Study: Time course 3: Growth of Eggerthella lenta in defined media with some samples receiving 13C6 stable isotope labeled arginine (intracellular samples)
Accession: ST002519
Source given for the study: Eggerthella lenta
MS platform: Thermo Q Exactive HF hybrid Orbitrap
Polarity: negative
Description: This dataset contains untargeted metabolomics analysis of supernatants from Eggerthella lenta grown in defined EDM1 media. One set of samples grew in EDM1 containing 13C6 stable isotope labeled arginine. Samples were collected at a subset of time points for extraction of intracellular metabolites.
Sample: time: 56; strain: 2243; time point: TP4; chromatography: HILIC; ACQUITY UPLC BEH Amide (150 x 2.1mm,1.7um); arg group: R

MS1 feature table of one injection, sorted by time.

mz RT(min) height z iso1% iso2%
216.9806 1.54 2.8e4 - - -
179.0352 1.54 1.8e4 - - -
91.9213 1.54 1.4e4 - - -
294.8310 1.54 1.4e4 - - -
177.9033 1.55 1.7e4 - - -
145.0871 1.56 5.0e4 - - -
125.8732 1.56 2.5e4 - - -
97.0660 1.57 1.2e5 - - -
265.8512 1.57 9.0e4 - - -
225.8975 1.57 8.5e4 - - -
101.0245 1.57 5.5e4 - - -
91.0197 1.57 5.3e4 - - -
348.8597 1.57 4.7e4 - - -
307.8562 1.57 4.6e4 - - -
190.9777 1.57 4.2e4 - - -
186.9341 1.57 3.9e4 - - -
88.0041 1.57 3.0e4 - - -
231.8708 1.57 2.8e4 - - -
334.8640 1.57 2.6e4 - - -
102.9337 1.57 2.5e4 - - -
190.9394 1.57 2.4e4 - - -
95.0252 1.57 2.3e4 - - -
142.9443 1.57 2.2e4 - - -
231.9453 1.57 2.1e4 - - -
196.9220 1.57 2.1e4 - - -
265.1482 1.57 1.7e4 - - -
187.0251 1.57 1.6e4 - - -
143.9521 1.57 1.4e4 - - -
128.8782 1.58 1.9e4 - - -
201.0770 1.58 1.6e4 - - -
126.0309 1.58 1.5e4 - - -
99.0453 1.58 1.3e4 - - -
229.8744 1.59 4.0e4 - - -
271.9217 1.59 1.7e4 - - -
342.2477 1.59 1.5e4 - - -
493.8199 1.59 1.2e4 - - -
136.8632 1.61 1.3e5 - - -
267.8482 1.61 6.2e4 - - -
275.8800 1.61 4.6e4 - - -
192.9329 1.61 2.8e4 - - -
523.3131 1.61 2.3e4 - - -
231.9183 1.61 2.2e4 - - -
360.8813 1.61 2.1e4 - - -
277.8770 1.61 2.0e4 - - -
231.9211 1.61 1.8e4 - - -
200.0389 1.61 1.7e4 - - -
354.0319 1.61 1.7e4 - - -
187.8889 1.61 1.6e4 - - -
118.0299 1.61 1.6e4 - - -
82.9543 1.62 1.3e5 - - -
84.9513 1.62 5.8e4 - - -
328.2321 1.62 4.9e4 - - -
83.0252 1.62 3.8e4 - - -
181.9919 1.62 2.9e4 - - -
231.8653 1.62 2.8e4 - - -
118.9265 1.62 1.5e4 - - -
146.9073 1.63 2.5e4 - - -
337.8621 1.63 1.8e4 - - -
167.9319 1.63 1.8e4 - - -
100.9535 1.64 2.6e4 - - -
139.0071 1.64 1.7e4 - - -
260.9165 1.64 1.5e4 - - -
509.2975 1.64 1.4e4 - - -
129.0195 1.65 1.2e5 - - -
115.0765 1.65 9.9e4 - - -
190.8816 1.65 4.0e4 - - -
227.8947 1.65 2.7e4 - - -
190.8887 1.65 2.6e4 - - -
231.9938 1.65 2.1e4 - - -
85.0296 1.65 1.7e4 - - -
314.2162 1.65 1.6e4 - - -
321.9040 1.65 1.5e4 - - -
271.9999 1.65 1.4e4 - - -
245.1410 1.65 1.3e4 - - -
219.8456 1.67 6.1e4 - - -
91.0202 1.67 4.5e4 - - -
340.8550 1.67 3.3e4 - - -
100.9462 1.67 2.1e4 - - -
229.1085 1.67 2.0e4 - - -
199.0589 1.67 1.8e4 - - -
255.9367 1.67 1.4e4 - - -
115.0038 1.68 1.8e5 - - -
184.0617 1.68 6.9e4 - - -
123.9020 1.68 2.5e4 - - -
126.8811 1.68 2.5e4 - - -
148.9428 1.68 2.3e4 - - -
198.1138 1.68 1.8e4 - - -
181.0178 1.68 1.7e4 - - -
159.8869 1.69 4.9e4 - - -
230.9964 1.69 4.7e4 - - -
190.8788 1.69 3.8e4 - - -
213.9941 1.69 3.4e4 - - -
388.8420 1.69 3.0e4 - - -
71.0139 1.69 2.8e4 - - -
326.8304 1.69 2.4e4 - - -
138.8602 1.69 2.2e4 - - -
102.9335 1.69 2.0e4 - - -
184.8900 1.69 1.6e4 - - -
347.8726 1.69 1.6e4 - - -
300.2008 1.69 1.5e4 - - -
